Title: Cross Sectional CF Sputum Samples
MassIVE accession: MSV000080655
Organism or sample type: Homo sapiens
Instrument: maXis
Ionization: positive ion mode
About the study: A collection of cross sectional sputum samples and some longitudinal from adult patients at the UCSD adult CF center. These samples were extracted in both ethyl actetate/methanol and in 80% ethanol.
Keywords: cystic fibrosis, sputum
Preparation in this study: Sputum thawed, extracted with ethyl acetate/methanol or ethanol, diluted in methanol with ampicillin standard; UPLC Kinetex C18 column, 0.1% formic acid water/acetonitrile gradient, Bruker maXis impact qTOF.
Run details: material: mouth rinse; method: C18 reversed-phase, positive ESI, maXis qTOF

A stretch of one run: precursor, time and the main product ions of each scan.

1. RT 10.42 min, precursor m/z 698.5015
<Mz>117.0717 117.0911 119.0842 120.0908 127.0382 129.0538 135.0784 135.1237 136.0821 158.9665 164.9193 165.1103 175.1069 184.8956 199.1110 207.1000 216.9235 218.9164 221.2281 226.9536 239.2406 250.9963 270.9454 280.2916 302.9925 316.9885 336.8305 357.0307 365.2587 368.8503 404.7475 479.1760 504.4664 653.4329 654.4590 657.6552</Mz>
<intensity>14 10 100 20 10 13 17 9 16 10 13 10 9 11 10 10 15 10 9 9 16 10 10 11 10 9 9 9 9 9 11 9 12 23 9 9</intensity>

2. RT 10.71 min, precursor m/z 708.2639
<Mz>162.9002 174.9882 175.0329 175.0934 206.8884 216.9232 218.9200 218.9421 226.9488 227.1599 230.9931 233.1705 253.0535 263.0355 264.8493 268.9492 276.8867 319.2856 319.9501 321.3313 336.9174 349.0517 350.1333 350.9373 352.7868 358.9784 371.1630 382.8038 391.2049 404.7427 524.2706 667.2358 668.1874 668.2350 669.2427 670.2496</Mz>
<intensity>9 10 10 9 9 22 9 9 26 13 13 10 10 10 10 10 11 12 13 11 10 11 11 10 10 11 10 11 10 12 11 100 9 21 34 10</intensity>

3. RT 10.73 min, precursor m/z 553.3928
<Mz>80.9470 89.0645 111.9937 142.9400 152.1607 162.0465 162.9981 184.8894 186.8835 190.0178 191.0151 198.8556 200.8679 205.1078 206.8939 226.9489 237.9671 248.8810 254.1047 260.8705 261.1595 263.2053 286.8358 288.0896 301.0266 309.1411 309.2745 313.1807 314.1876 315.1778 321.9092 354.2075 379.1917 550.6332 551.6305 553.3909</Mz>
<intensity>3 3 3 3 3 5 3 5 3 3 3 3 3 3 3 5 3 3 3 3 3 4 3 3 3 3 3 100 26 7 3 3 2 12 9 30</intensity>

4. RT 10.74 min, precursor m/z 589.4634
<Mz>97.0123 104.9981 133.0932 134.9988 139.0430 158.9606 160.0409 196.8660 200.9552 213.1018 216.9215 217.9229 226.9485 242.8402 247.0684 248.2447 256.9074 262.8585 281.0240 302.8331 310.3141 314.9176 324.8979 338.3461 338.9460 377.2818 383.0182 455.0571 459.3162 510.7947 519.3895 552.6382 583.3791 587.0724 587.5497 587.6452</Mz>
<intensity>7 7 10 8 10 23 7 10 8 7 17 15 17 8 7 10 7 7 11 8 8 7 7 7 10 8 7 7 9 8 8 9 7 8 100 10</intensity>

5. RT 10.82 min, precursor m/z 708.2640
<Mz>80.9478 198.8669 208.8946 215.1293 230.9813 233.0303 257.9345 260.0492 260.9540 266.9126 268.9007 286.3075 294.0793 307.0580 331.1737 333.0700 366.3650 370.0499 371.1559 392.9838 397.0257 410.1122 433.1209 468.8104 504.7609 651.1982 652.2215 654.2098 667.2399 668.2437 669.2347 670.2430 671.2552 685.2521 688.7653 708.2615</Mz>
<intensity>7 10 6 8 7 8 7 8 8 7 7 8 9 8 7 11 9 8 7 8 7 8 13 8 7 9 10 7 100 44 45 7 7 11 7 14</intensity>

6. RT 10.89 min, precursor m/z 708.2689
<Mz>215.9204 216.9226 266.8522 268.8585 281.8381 317.8705 333.0668 335.7698 352.7503 354.9603 357.2261 357.8953 372.7473 388.9983 429.2234 433.1242 450.3036 525.0231 529.6978 611.5460 640.7082 651.2047 655.4600 667.2399 668.2409 669.2371 670.2405 670.3952 677.4911 685.2501 686.2582 687.2372 688.2593 704.4661 705.4651 708.2660</Mz>
<intensity>10 19 12 10 13 11 17 10 13 12 11 10 11 12 10 20 11 12 10 10 10 24 11 100 50 64 12 14 11 28 15 12 11 11 10 23</intensity>

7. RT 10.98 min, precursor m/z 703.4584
<Mz>87.9780 117.0717 119.0842 124.0823 165.1128 205.1050 213.1164 216.9192 226.9568 243.8513 264.2722 271.8885 275.0378 283.2146 303.0824 322.9803 332.8545 334.8086 341.0172 348.1392 352.8173 372.7317 380.9320 419.7660 437.1921 437.3459 454.8920 491.5172 587.3088 667.2444 667.3531 678.3551 683.5685 685.2414 700.5435 703.4537</Mz>
<intensity>6 7 30 6 7 8 7 18 7 6 6 6 6 7 7 6 7 6 7 7 6 7 7 9 6 7 6 6 6 17 6 8 7 10 6 100</intensity>

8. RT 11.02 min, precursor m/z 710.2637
<Mz>119.0847 158.9612 163.0601 163.1084 176.0637 200.9550 208.8990 216.9172 295.8851 305.9335 319.0335 333.9248 363.1980 369.7932 387.0904 395.8795 417.0978 445.2169 451.9409 501.3271 503.0957 509.3889 560.0038 647.4724 667.2407 668.2418 669.2437 670.2386 671.2383 685.2414 687.2563 707.4521 707.4956 708.2718 708.6212 710.2573</Mz>
<intensity>15 12 13 13 15 11 15 23 12 14 12 12 14 15 11 14 14 15 14 11 12 17 13 12 100 56 73 22 16 19 17 13 13 12 12 12</intensity>

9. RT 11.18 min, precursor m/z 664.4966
<Mz>90.9752 101.0778 115.1163 119.0828 131.0669 134.0690 134.9984 158.9641 162.0461 202.0787 216.9195 226.9514 226.9927 233.0133 253.2471 256.8154 258.8168 283.2551 320.3316 324.8949 326.8974 342.0977 348.1470 381.3516 396.3504 418.0373 440.2155 441.1544 475.1510 513.4121 530.4216 531.4269 591.4067 597.0862 644.7554 661.4711</Mz>
<intensity>14 16 21 24 15 27 14 47 14 13 22 40 16 17 15 14 17 15 15 13 21 16 18 14 40 14 14 15 14 15 100 42 14 16 14 13</intensity>

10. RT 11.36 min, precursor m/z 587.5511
<Mz>90.9790 104.0086 134.0215 135.0029 138.9119 140.9743 147.0137 162.9996 163.0529 172.9853 184.8889 208.8891 210.8878 213.9852 216.9258 233.0284 236.9382 242.8560 289.8202 293.9160 316.1928 336.8526 339.8694 343.2163 344.9716 359.9253 366.0876 376.1633 386.2078 404.6558 447.2630 488.4769 503.3733 585.4752 585.5336 587.5529</Mz>
<intensity>13 13 11 16 12 12 13 11 12 15 22 12 11 15 13 13 18 13 13 11 12 12 15 13 13 11 16 13 16 13 15 13 14 13 12 100</intensity>

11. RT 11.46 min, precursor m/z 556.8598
<Mz>81.0729 81.9811 90.9769 90.9958 103.9577 107.9662 124.0866 148.0084 158.9588 162.9942 176.0629 186.9052 205.0878 206.8909 216.9157 218.0666 218.9185 226.9467 230.9207 231.9732 235.0901 240.0508 269.3114 282.3185 283.2880 285.8164 295.9537 304.0866 331.9445 337.1148 410.1200 431.1565 473.1112 486.1853 486.2466 553.5263</Mz>
<intensity>47 38 41 52 44 100 45 53 37 48 36 43 33 44 70 35 32 60 39 42 47 39 32 51 43 35 40 35 46 40 35 44 38 40 36 59</intensity>

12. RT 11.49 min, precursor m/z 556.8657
<Mz>87.0982 90.9779 104.0064 135.0047 138.9047 148.9799 158.9628 159.9605 163.0019 168.0350 168.9950 172.0087 176.0788 177.0781 178.0045 185.0942 196.8647 198.8557 216.9189 217.1957 229.1389 233.0373 258.0782 269.1843 298.0642 300.8369 301.1163 311.3576 330.8192 337.8929 353.1608 362.9218 363.2287 394.4156 445.3684 553.6528</Mz>
<intensity>38 27 36 30 29 32 100 31 56 31 30 44 33 39 30 33 30 36 33 30 39 29 31 43 36 36 28 36 28 28 33 33 31 40 38 27</intensity>

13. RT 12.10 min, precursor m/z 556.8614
<Mz>80.9494 82.9450 90.9757 104.0063 135.0010 158.9635 160.0332 162.0539 162.9916 174.0087 176.0604 176.9714 184.8804 191.0204 198.8582 216.1946 216.9230 226.9483 230.9870 253.1357 275.0176 276.9297 284.2589 285.0639 310.3163 312.2945 315.2242 319.0405 337.9655 357.1352 359.1517 411.1953 486.3734 508.5452 509.5531 525.3363</Mz>
<intensity>32 32 58 39 40 100 45 41 39 31 52 30 34 39 34 38 72 40 31 35 34 41 33 32 39 36 39 35 39 31 33 39 37 35 68 47</intensity>

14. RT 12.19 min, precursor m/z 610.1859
<Mz>135.0071 147.0799 149.0440 155.9602 167.0562 168.0507 177.0718 188.0046 195.9701 200.9803 208.8924 218.9214 221.0863 225.0412 233.0187 239.0953 240.0952 254.2850 269.0027 278.9845 281.0524 283.0535 285.0114 285.0973 286.0082 299.0635 300.0657 310.3061 355.0697 356.0703 357.0723 357.1200 374.1009 400.9852 418.9940 420.9922</Mz>
<intensity>16 13 8 9 18 8 10 9 9 10 9 13 17 21 10 40 18 10 10 9 11 10 54 9 19 15 12 13 100 23 20 9 11 14 24 21</intensity>

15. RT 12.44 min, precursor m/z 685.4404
<Mz>112.1199 135.9798 140.1444 158.9600 172.9222 178.0998 190.0178 196.8645 208.8915 216.9210 218.9146 222.0772 226.9476 256.9200 276.0010 284.1149 295.9023 317.8786 323.9059 338.9568 342.7697 355.0721 358.0488 359.0237 368.8306 368.9458 418.8943 422.0780 429.3297 552.3493 553.3315 602.9379 609.3917 653.2569 665.4669 685.4376</Mz>
<intensity>7 6 7 6 7 6 6 6 6 14 10 6 11 6 6 7 6 7 6 7 7 7 6 6 6 7 6 8 6 7 8 7 8 7 7 100</intensity>

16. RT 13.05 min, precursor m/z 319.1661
<Mz>82.9414 91.9732 107.0675 108.0612 131.0712 132.0608 141.0543 144.0615 145.8398 158.0703 160.0509 168.0813 189.1131 193.0453 197.0320 197.0794 199.1023 204.0869 209.1244 211.1011 212.1090 213.1111 216.0954 216.1363 221.9203 223.0916 236.1062 237.1198 238.1028 238.1296 254.1648 278.1347 281.1539 299.8514 302.1429 319.1653</Mz>
<intensity>13 13 13 14 19 12 15 14 12 17 10 11 11 16 13 13 14 11 10 10 29 23 24 15 13 11 12 27 13 13 15 14 14 10 14 100</intensity>
